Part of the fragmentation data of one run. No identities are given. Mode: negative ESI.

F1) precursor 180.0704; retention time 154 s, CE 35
strong (>30%): 74.993 83.049
medium (5-30%): 79.956 81.033 140.965 158.975
weak (<5%): 84.052 157.920

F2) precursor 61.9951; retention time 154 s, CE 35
strong (>30%): 61.987 61.995
weak (<5%): 60.992

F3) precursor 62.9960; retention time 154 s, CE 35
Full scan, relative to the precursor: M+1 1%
strong (>30%): 62.996

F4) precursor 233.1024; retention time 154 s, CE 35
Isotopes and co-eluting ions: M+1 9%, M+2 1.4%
strong (>30%): 83.049
medium (5-30%): 81.033 145.050 233.103
weak (<5%): 127.039

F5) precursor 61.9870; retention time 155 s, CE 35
strong (>30%): 61.987 61.995
weak (<5%): 60.992

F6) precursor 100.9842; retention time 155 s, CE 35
strong (>30%): 56.995 60.992 74.993
medium (5-30%): 57.033 58.029 69.088 72.044 84.950

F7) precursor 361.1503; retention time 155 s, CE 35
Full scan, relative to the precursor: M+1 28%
strong (>30%): 83.049 361.150
medium (5-30%): 81.033 101.060 127.039 145.050 233.103
weak (<5%): 167.031

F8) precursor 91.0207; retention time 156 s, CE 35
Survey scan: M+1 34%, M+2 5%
strong (>30%): 74.990 91.021
medium (5-30%): 50.002 59.966 75.961
weak (<5%): 64.018 76.969

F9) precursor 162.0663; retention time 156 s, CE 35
strong (>30%): 56.995 122.966
medium (5-30%): 61.987 65.013 80.916 82.040 109.040 120.055 121.040 121.051 135.055 140.977 162.067
weak (<5%): 65.997 67.029 68.013 81.045 115.920 118.028

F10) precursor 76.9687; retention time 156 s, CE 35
strong (>30%): 76.969
medium (5-30%): 59.984
weak (<5%): 59.966

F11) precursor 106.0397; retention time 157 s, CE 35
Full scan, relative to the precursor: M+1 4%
strong (>30%): 106.040
medium (5-30%): 64.018 65.013
weak (<5%): 79.029

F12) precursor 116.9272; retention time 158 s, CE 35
strong (>30%): 116.927
medium (5-30%): 99.925
weak (<5%): 73.028 90.009

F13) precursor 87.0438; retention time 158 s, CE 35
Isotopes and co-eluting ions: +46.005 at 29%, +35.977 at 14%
strong (>30%): 87.044
weak (<5%): 60.154 64.583 66.162 66.492 77.777 78.722

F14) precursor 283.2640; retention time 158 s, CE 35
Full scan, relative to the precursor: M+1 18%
strong (>30%): 283.264

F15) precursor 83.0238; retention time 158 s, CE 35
strong (>30%): 66.958 83.024
medium (5-30%): 81.033

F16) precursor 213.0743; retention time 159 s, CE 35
strong (>30%): 213.078
medium (5-30%): 63.961 64.969 147.100 149.115
weak (<5%): 65.968 66.965 92.049 93.053 136.043 137.046 141.000 142.004 146.096 148.112 156.011 157.015

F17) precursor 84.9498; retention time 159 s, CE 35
strong (>30%): 84.950
medium (5-30%): 68.955

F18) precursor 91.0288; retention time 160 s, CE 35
strong (>30%): 74.990 91.029
medium (5-30%): 50.002 59.966 64.018 75.961
weak (<5%): 65.013 76.969

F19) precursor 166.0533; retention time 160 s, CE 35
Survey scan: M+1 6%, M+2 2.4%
strong (>30%): 79.956 166.053
weak (<5%): 80.964

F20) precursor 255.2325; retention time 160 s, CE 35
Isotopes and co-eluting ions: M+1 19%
strong (>30%): 255.233
weak (<5%): 167.032

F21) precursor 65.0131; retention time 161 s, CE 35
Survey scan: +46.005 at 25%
strong (>30%): 65.013
weak (<5%): 64.005 64.969

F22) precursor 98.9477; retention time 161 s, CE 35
strong (>30%): 98.948
weak (<5%): 82.953

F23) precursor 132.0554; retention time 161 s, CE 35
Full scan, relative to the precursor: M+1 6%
strong (>30%): 67.029 91.029 132.056
medium (5-30%): 64.018 65.013 77.013 81.045 93.000 105.045 106.040

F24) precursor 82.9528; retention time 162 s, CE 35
strong (>30%): 82.953
medium (5-30%): 66.958
weak (<5%): 81.033

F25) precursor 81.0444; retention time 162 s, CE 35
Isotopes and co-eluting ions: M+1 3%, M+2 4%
strong (>30%): 81.045
medium (5-30%): 64.018 65.013

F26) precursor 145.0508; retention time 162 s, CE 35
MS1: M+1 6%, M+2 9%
strong (>30%): 118.040 145.051
medium (5-30%): 64.018 65.013 77.013 99.080 100.925 104.016

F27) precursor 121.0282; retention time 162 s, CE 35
strong (>30%): 121.028
medium (5-30%): 65.997 93.033
weak (<5%): 100.861 101.946

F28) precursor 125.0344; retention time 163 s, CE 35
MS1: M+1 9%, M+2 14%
strong (>30%): 125.035
medium (5-30%): 58.029 58.929 65.997 82.029 96.959 107.912

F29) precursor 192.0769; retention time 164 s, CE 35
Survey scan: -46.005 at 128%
strong (>30%): 91.054 149.071
medium (5-30%): 51.043 75.947 79.888 121.076 148.040 148.076 166.053 169.943

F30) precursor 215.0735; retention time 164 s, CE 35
strong (>30%): 215.073
medium (5-30%): 65.957 66.965 144.000 147.100 149.115
weak (<5%): 92.049 93.053 116.933 125.096 138.039 139.042 142.996 144.008 158.007 159.011 171.019 171.102 172.003

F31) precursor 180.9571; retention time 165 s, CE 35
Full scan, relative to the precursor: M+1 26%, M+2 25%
strong (>30%): 74.993 140.964
medium (5-30%): 83.049 158.975
weak (<5%): 80.915 137.096 180.957

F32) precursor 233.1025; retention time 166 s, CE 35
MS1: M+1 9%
strong (>30%): 83.049
medium (5-30%): 81.033 145.050 233.103
weak (<5%): 127.039

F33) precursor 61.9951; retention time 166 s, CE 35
strong (>30%): 61.987 61.995
weak (<5%): 60.992

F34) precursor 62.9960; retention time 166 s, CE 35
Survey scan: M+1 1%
strong (>30%): 62.996
weak (<5%): 60.992

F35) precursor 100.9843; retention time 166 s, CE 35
strong (>30%): 56.995 58.029 60.992 74.992
medium (5-30%): 57.000 61.987 79.074 79.097 82.988

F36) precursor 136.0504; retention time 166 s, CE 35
strong (>30%): 63.961 65.013 118.040 136.051
medium (5-30%): 65.997 77.013 81.044 93.940 96.032 106.040 109.040

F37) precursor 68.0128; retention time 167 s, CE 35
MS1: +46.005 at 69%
strong (>30%): 50.002 68.013
weak (<5%): 65.997 66.167

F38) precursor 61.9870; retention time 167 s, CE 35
strong (>30%): 61.987 61.995
weak (<5%): 60.992

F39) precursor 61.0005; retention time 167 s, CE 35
strong (>30%): 60.992

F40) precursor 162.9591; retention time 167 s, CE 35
strong (>30%): 56.995 122.966
medium (5-30%): 82.040 121.051 136.051 140.977 162.959
weak (<5%): 121.040

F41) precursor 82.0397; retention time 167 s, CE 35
strong (>30%): 82.040
medium (5-30%): 64.018 65.997 66.009 66.958
weak (<5%): 65.887

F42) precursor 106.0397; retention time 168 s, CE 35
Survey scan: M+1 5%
strong (>30%): 106.040
medium (5-30%): 64.018 65.013
weak (<5%): 59.995 73.011 79.029

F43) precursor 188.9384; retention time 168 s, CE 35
strong (>30%): 56.995 188.939
medium (5-30%): 59.984 82.953 83.049 105.014 147.067
weak (<5%): 78.917 106.040 162.959

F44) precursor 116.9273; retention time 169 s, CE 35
strong (>30%): 116.927
medium (5-30%): 99.925
weak (<5%): 73.028 90.009

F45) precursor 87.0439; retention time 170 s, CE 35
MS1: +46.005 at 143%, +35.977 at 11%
strong (>30%): 87.044
weak (<5%): 84.879 84.947

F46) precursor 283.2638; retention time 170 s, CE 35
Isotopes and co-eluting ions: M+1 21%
strong (>30%): 283.264

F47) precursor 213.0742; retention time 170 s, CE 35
strong (>30%): 213.078
medium (5-30%): 63.961 64.969 147.100 149.115
weak (<5%): 65.968 66.965 92.049 93.053 136.043 137.046 141.000 142.004 146.096 148.112 156.012 157.015

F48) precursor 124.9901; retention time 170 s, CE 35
strong (>30%): 96.959 124.990

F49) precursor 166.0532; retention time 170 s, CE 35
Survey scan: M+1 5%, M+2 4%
strong (>30%): 79.956 166.053
weak (<5%): 80.964

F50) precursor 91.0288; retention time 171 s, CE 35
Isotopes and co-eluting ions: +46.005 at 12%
strong (>30%): 91.029
medium (5-30%): 50.002 64.018 74.990
weak (<5%): 59.013 59.966 64.005 64.016 65.013 75.961

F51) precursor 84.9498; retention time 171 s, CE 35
strong (>30%): 84.950
weak (<5%): 68.955

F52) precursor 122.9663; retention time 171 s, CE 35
strong (>30%): 56.995 81.045 82.029
medium (5-30%): 58.029 58.909 59.984 61.912 64.018 65.013 69.015 82.953

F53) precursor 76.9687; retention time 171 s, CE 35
strong (>30%): 76.969
medium (5-30%): 59.984
weak (<5%): 59.966

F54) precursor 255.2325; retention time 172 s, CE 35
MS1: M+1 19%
strong (>30%): 255.233
weak (<5%): 167.032

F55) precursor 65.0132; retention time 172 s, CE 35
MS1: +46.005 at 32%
strong (>30%): 65.013
weak (<5%): 64.005 64.969

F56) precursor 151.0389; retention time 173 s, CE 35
strong (>30%): 79.956 109.040 136.016 151.039
medium (5-30%): 78.934 81.044 93.033

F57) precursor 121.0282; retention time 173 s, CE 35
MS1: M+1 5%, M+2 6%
strong (>30%): 121.028
medium (5-30%): 65.997 93.033
weak (<5%): 65.013 94.992 102.137

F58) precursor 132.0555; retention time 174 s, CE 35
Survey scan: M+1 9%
strong (>30%): 67.029 91.029 132.056
medium (5-30%): 65.013 77.013 81.045 93.000 105.045
weak (<5%): 51.919 64.018 106.040 119.104

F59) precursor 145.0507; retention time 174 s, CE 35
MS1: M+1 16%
strong (>30%): 118.040 145.051
medium (5-30%): 77.013 96.018 99.080

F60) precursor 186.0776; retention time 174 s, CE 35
strong (>30%): 125.096
medium (5-30%): 80.916 97.064 121.051 132.056 142.123 144.056 159.067 186.077
weak (<5%): 57.033 65.013

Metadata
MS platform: Q Exactive
Sample: latitude and longitude as deposited: 48.15 N, 123.01 W; method: HILIC negative mode DDA; dose: 90 nM; setting: Puget Sound seawater, 8 m depth, summer; treatment: 13C7,15N-labelled homarine; time: 48 hours; material: marine particulate matter on filter
Data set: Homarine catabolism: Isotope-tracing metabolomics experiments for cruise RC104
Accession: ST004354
